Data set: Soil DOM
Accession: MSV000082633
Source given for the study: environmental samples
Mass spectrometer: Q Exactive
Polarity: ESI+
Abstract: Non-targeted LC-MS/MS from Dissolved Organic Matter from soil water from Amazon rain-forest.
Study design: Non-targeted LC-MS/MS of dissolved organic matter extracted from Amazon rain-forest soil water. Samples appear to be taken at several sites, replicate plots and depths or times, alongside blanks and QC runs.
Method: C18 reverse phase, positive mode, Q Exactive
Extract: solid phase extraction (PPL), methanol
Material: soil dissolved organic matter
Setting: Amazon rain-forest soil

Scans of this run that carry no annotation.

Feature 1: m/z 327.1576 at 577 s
m_z = [309.147,189.054,121.101,175.111,291.136,267.100,133.100,203.069,105.069,227.069,107.085,135.043,253.085,147.116,241.085,173.095,215.069,163.038,229.085,93.069,121.064,109.101,177.054,327.157,91.054,281.116,201.054,95.085,119.085,249.090];
rel = [100,85,67,43,26,15,11,8,8,8,7,5,4,4,4,4,3,3,3,3,3,2,2,2,2,2,1,1,1,1];

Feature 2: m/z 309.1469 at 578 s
m_z = [189.054,121.101,309.147,175.111,267.100,291.136,227.069,133.101,203.069,105.070,107.085,135.043,93.070,253.085,121.064,241.085,229.085,147.116,215.069,173.095,91.054,281.116,163.039,109.101,119.085,95.085,249.090,79.054,201.054,147.044,177.054,245.079,123.080,239.069,157.101,213.053];
rel = [100,75,47,46,21,21,18,13,12,12,11,8,7,6,6,6,5,5,4,3,3,3,3,3,2,2,2,2,2,2,2,2,1,1,1,1];

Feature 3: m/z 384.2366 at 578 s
m_z = [303.194,349.200,367.211,279.194,189.090,135.080,335.147,293.208,289.178,163.111,159.117,207.101,275.198,285.184,233.188,95.085,261.184,203.143,331.188,123.080,153.091,335.184,161.132,209.153,121.101,169.122,191.106,123.116,81.070,185.095,135.116,107.085,235.169,199.111,257.189,317.174];
rel = [100,69,19,16,16,13,11,11,9,9,8,8,7,7,7,7,6,6,6,6,6,6,5,5,5,5,5,5,5,5,5,4,4,4,4,4];

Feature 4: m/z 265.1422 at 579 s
m_z = [233.116,205.122,149.059,121.028,143.070,115.075,233.149,177.091,265.140,187.148,145.101,191.142,159.080,247.168];
rel = [100,94,87,9,3,3,3,2,2,2,1,1,1,1];

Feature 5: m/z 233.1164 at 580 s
m_z = [149.059,205.121,233.116,173.096,173.132,159.116,187.147,145.101,131.085,201.091,159.080,215.143,177.091,121.028,187.111,201.126,119.085,191.142,219.100,121.101,191.106,205.157,107.085,173.058,157.101,91.912,105.069,211.863,117.070,95.085];
rel = [100,91,75,44,36,33,32,23,22,22,20,13,12,11,11,9,9,8,7,7,7,7,7,6,6,6,5,5,5,5];

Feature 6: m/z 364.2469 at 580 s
m_z = [347.220,329.210,255.173,297.183,133.101,111.080,175.111,273.184,301.214,161.096,109.064,315.193,139.075,193.121,203.106,157.101,149.096,287.198,119.085,269.189,129.091,219.137,227.178,145.101,147.116,283.204,305.210,201.126,159.116,187.111,241.158,185.132,279.173,240.146,205.122,311.199];
rel = [100,32,16,14,14,14,13,12,10,10,9,9,8,8,8,7,7,7,6,5,5,5,5,5,5,5,5,4,4,4,4,4,4,4,3,3];

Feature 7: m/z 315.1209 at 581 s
m_z = [283.095,255.101,135.043,315.122,149.059,121.064,189.054,165.054,283.129,193.049,255.137,237.127,297.183,175.039,237.091,265.084,227.106,177.054,213.127,297.146,283.169,269.116,221.043,241.122,195.117,107.085,121.101,93.070,81.070,143.084,241.084,269.152,159.116,201.055,95.085,147.044];
rel = [100,52,45,35,29,22,12,7,7,7,5,5,5,5,4,4,4,4,4,4,4,4,4,4,2,2,2,2,2,2,2,2,2,2,2,2];

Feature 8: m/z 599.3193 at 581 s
m_z = [201.127,245.153,175.111,157.101,159.116,550.250,217.122,219.174,287.162,161.132,313.141,217.157,119.085,331.153,121.064,119.049,549.280,245.116,295.131,145.101,201.163,171.116,97.065,173.095,203.142,269.152,581.308,199.147,175.147,227.143,107.085,125.059,199.111,135.080,531.274,173.132];
rel = [100,92,77,56,41,35,33,26,25,23,22,21,20,19,19,17,17,17,16,16,16,16,16,16,15,15,14,13,13,13,12,12,12,12,11,11];

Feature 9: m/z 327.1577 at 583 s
m_z = [267.101,243.101,327.158,309.147,105.070,161.132,139.039,281.152,189.054,157.101,175.111,227.069,295.172,121.101,201.054,253.085,135.043,159.117,203.069,133.101,123.044,85.065,263.141,267.136,109.064,225.091,107.085,95.049,119.085,205.049,83.049,143.085,235.148,158.108,267.175,93.070];
rel = [100,92,71,62,52,36,34,24,22,20,17,14,13,13,13,11,10,10,9,9,8,8,8,8,8,8,7,7,7,7,7,6,6,6,6,6];

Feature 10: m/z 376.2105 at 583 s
m_z = [327.158,161.132,139.038,281.152,105.070,157.101,359.184,309.147,263.142,123.044,125.059,159.116,283.168,345.168,158.109,235.147,376.214,237.163,299.163,119.085,253.159,195.117,95.012,95.049,185.095,133.101,187.111,225.091,199.112,239.106,291.136,169.101,197.131,358.201,143.085,81.070];
rel = [100,54,45,43,27,15,10,10,10,8,7,7,6,5,5,4,4,3,3,3,2,2,2,2,2,2,2,2,1,1,1,1,1,1,1,1];

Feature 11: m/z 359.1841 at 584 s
m_z = [327.158,161.132,139.038,281.152,105.070,157.101,359.181,309.147,263.142,159.116,281.116,125.059,123.043,235.147,158.108,299.163,283.168,95.049,253.122,197.132,253.158,119.085,327.194,341.209,133.101,145.101,143.085,187.111,195.116,123.080,267.137,323.129,285.147,341.134,95.085,221.133];
rel = [100,94,81,76,72,31,23,21,21,20,20,14,13,12,10,10,10,9,8,7,7,7,7,7,7,7,7,7,7,7,6,6,6,6,6,5];

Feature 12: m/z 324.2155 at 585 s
m_z = [275.163,229.158,211.147,213.163,159.116,157.101,161.132,187.111,105.070,171.116,324.216,257.153,247.169,119.085,160.124,163.075,231.173,169.101,185.132,239.142,233.153,173.096,87.044,155.085,201.090,145.101,187.147,179.106,131.085,111.080,161.095,221.132,307.189,121.101,143.085,133.101];
rel = [100,33,32,28,25,21,19,13,11,10,8,7,4,4,3,3,3,3,3,3,2,2,2,2,2,2,2,2,2,2,1,1,1,1,1,1];

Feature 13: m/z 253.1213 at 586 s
m_z = [235.111,175.075,253.121,207.080,105.033,220.087,178.077,193.100,119.085,211.111,219.080,193.121,91.054];
rel = [100,88,78,11,5,4,2,2,2,2,1,1,1];

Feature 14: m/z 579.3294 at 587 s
m_z = [251.142,329.173,223.147,187.147,533.324,173.132,289.158,367.189,161.132,225.163,137.096,145.101,253.158,191.142,283.168,291.173,501.298,535.340,297.147,263.178,105.069,189.163,205.158,269.152,267.137,455.292,301.178,285.184,368.197,163.147,147.116,411.215,119.085,515.315,107.085,131.085];
rel = [100,88,30,27,27,22,20,20,20,20,19,18,17,17,15,15,15,14,13,12,12,12,12,11,10,10,10,10,10,9,9,8,8,8,8,7];

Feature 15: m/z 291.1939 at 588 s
m_z = [155.106,219.137,137.095,201.127,291.193,173.132,273.183,175.111,159.117,217.158,249.184,83.049,95.085,231.138,157.101,213.126,131.085,259.131,105.069,171.116,189.127,113.096,145.101,151.112,161.095,93.070,199.111,81.070,217.122,133.100,255.173,149.096,119.085,135.080,185.132,147.080];
rel = [100,50,48,38,27,27,25,20,18,17,17,16,15,14,12,12,11,11,11,11,10,10,10,9,9,6,6,6,6,6,6,5,5,5,5,5];

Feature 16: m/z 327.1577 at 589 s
m_z = [327.158,267.100,177.054,309.147,135.043,189.054,175.111,151.111,193.121,295.171,109.101,121.101,201.054,109.065,123.116,203.069,107.085,81.070,295.131,215.069,105.070,95.085,217.086,267.135,165.127,133.101,269.116,253.085,309.183,267.175,310.310,249.126,147.116,253.122,291.138,119.049];
rel = [100,67,32,25,21,19,9,7,6,5,5,5,4,4,4,3,3,3,3,3,2,2,2,2,2,2,2,2,2,2,2,2,1,1,1,1];

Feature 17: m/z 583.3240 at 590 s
m_z = [175.111,105.033,159.116,119.085,187.147,107.085,161.132,227.142,189.163,163.147,81.070,201.127,105.070,161.096,133.101,163.111,252.038,173.095,109.065,121.064,135.080,521.319,95.085,565.311,177.091,93.070,185.131,191.106,547.304,211.112,175.148,173.132,121.101,187.111,227.106,213.126];
rel = [100,79,76,68,66,64,39,39,39,38,33,33,33,32,31,30,30,29,29,27,27,27,26,26,25,24,24,24,24,24,23,23,23,23,23,23];

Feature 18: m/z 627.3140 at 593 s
m_z = [189.163,163.148,609.303,627.318,187.147,591.291,107.085,109.064,121.101,161.132,159.080,213.090,93.070,215.106,145.101,213.126,119.085,81.070,147.116,105.069,211.111,175.111,197.095,159.116,185.095,149.095,123.116,133.101,315.121,241.121,149.132,359.110,255.100,131.085,185.132,559.266];
rel = [100,83,44,42,41,35,31,31,30,29,26,25,25,24,21,21,21,20,19,18,18,18,18,17,16,16,16,15,14,13,13,12,12,12,12,11];

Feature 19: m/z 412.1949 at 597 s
m_z = [363.142,321.132,261.111,209.080,185.080,121.028,395.168,139.038,153.054,247.095,125.059,289.106,303.121,177.054,331.117,280.092,210.087,279.120,149.059,193.085,271.094,229.085,317.137,93.033,221.116,335.147,275.126,219.101,221.080,243.100,169.049,377.193,85.065,109.065,183.064,322.104];
rel = [100,93,68,28,27,23,22,18,18,17,13,12,11,10,10,9,6,6,5,5,4,4,4,4,4,3,3,3,3,3,3,3,2,2,2,2];

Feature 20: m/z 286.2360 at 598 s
m_z = [254.210,208.205,191.179,95.085,135.116,109.101,121.101,209.189,81.070,236.200,152.143,83.085,97.101,138.127,107.085,226.216,201.163,93.069,123.116,166.158,149.132,111.117,218.191,124.112,97.064,286.234,237.184,111.080,119.085,85.101,79.054,145.100,110.096,241.215,226.130,255.194];
rel = [100,14,12,12,10,9,9,7,6,5,5,5,4,4,3,3,3,3,3,3,3,3,2,2,2,2,2,2,2,1,1,1,1,1,1,1];

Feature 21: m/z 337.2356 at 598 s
m_z = [259.204,275.199,229.194,257.189,241.194,231.210,305.209,289.214,175.147,337.236,323.220,121.101,173.132,95.085,319.225,287.199,215.179,107.085,109.101,119.085,147.116,185.132,159.116,145.100,133.101,187.147,307.225,171.116,135.116,161.132,291.194,81.070,201.163,123.116,199.147,105.070];
rel = [100,69,40,29,25,23,21,14,14,12,11,10,10,10,8,6,6,6,6,6,6,6,5,5,5,5,4,4,4,4,3,3,3,3,3,3];

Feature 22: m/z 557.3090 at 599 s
m_z = [461.266,283.168,175.111,265.157,229.121,343.188,201.126,225.127,539.297,203.142,149.059,159.116,231.137,249.147,493.293,145.101,121.064,311.162,275.126,213.127,179.106,161.132,133.100,173.095,257.152,233.153,93.069,109.064,157.100,147.079,119.085,185.132,217.122,241.121,251.142,297.183];
rel = [100,55,52,48,44,39,38,37,29,28,25,21,20,19,18,18,18,16,15,14,14,14,14,14,13,13,13,13,13,12,12,12,12,12,12,11];

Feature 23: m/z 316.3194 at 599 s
m_z = [316.319,106.086,88.075,85.101,298.308];
rel = [100,23,12,2,1];

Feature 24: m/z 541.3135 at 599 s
m_z = [201.126,229.121,247.132,187.111,289.178,491.278,175.147,263.163,473.268,159.116,157.101,245.153,173.132,183.116,175.111,541.309,203.142,211.111,307.153,219.137,369.205,147.116,119.085,314.275,305.173,523.306,149.132,121.100,221.152,143.085,169.101,93.069,107.085,109.065,185.131,121.064];
rel = [100,77,65,54,51,50,48,44,44,39,37,36,32,32,31,28,28,25,24,23,23,22,22,22,20,19,16,16,16,15,15,15,14,13,13,12];

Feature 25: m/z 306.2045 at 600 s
m_z = [217.158,199.147,189.163,306.204,135.080,119.085,95.085,133.101,107.085,157.101,147.080,109.101,161.132,159.116,175.147,147.116,105.069,143.085,121.101,81.070,173.132,161.095,91.054,93.070];
rel = [100,17,10,10,5,3,3,3,3,2,2,2,2,2,2,2,2,2,2,2,1,1,1,1];

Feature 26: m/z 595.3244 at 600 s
m_z = [595.331,159.116,187.148,161.132,185.131,387.179,157.101,245.080,145.101,369.167,175.111,405.190,203.142,121.101,527.277,563.302,229.121,545.288,81.070,227.142,163.148,153.090,93.070,201.126,277.106,105.033,578.280,131.085,119.085,105.069,285.147,201.090,151.075,245.153,161.095,133.100];
rel = [100,92,78,70,65,64,52,46,42,39,39,37,36,35,34,30,30,30,28,28,28,27,26,26,26,26,25,25,24,24,24,24,22,22,22,22];

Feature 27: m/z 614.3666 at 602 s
m_z = [185.132,597.340,187.147,175.111,159.116,565.313,157.100,121.101,81.070,237.110,161.132,579.332,203.143,123.116,149.096,229.157,299.126,219.101,343.152,511.284,85.065,143.070,547.306,145.100,443.240,205.158,189.163,93.070,119.085,529.293,163.147,107.085,105.070,183.116,293.188,211.147];
rel = [100,48,29,18,17,15,13,12,12,12,11,11,11,10,10,10,10,9,9,9,9,9,8,8,8,8,8,8,7,7,7,7,6,6,6,6];

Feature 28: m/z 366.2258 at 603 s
m_z = [155.106,285.184,303.194,229.158,177.126,187.147,321.205,231.137,129.090,243.100,161.132,177.090,145.100,247.169,111.080,99.044,159.116,331.189,233.116,349.200,213.127,203.142,185.132,239.141,241.121,201.163,81.070,257.152,187.111,137.096,157.101,201.126,219.138,121.101,275.200,259.132];
rel = [100,92,66,59,27,23,22,18,17,16,14,13,13,13,12,12,11,11,11,11,10,10,9,9,9,8,8,8,8,8,7,7,7,7,7,7];

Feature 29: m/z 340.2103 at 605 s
m_z = [161.132,291.157,231.137,213.126,245.152,105.069,159.116,185.132,223.111,259.132,241.121,187.147,157.101,203.142,195.116,145.101,323.184,103.038,119.085,173.095,217.158,131.085,143.085,189.126,95.049];
rel = [100,73,46,44,37,31,27,27,12,11,9,6,6,5,3,2,2,2,2,2,1,1,1,1,1];

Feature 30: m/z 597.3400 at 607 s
m_z = [597.344,175.111,501.298,533.324,579.331,137.132,145.101,187.147,529.293,161.132,163.147,547.302,185.132,561.319,119.085,107.085,95.085,227.142,121.101,157.101,105.069,93.069,185.095,225.127,143.085,147.116,271.131,81.070,189.163,159.116,135.080,203.142,213.127,177.127,239.106,95.049];
rel = [100,71,69,58,50,46,42,39,38,36,35,30,30,27,27,27,25,25,24,24,24,23,22,22,22,21,21,20,20,19,19,17,17,17,17,16];
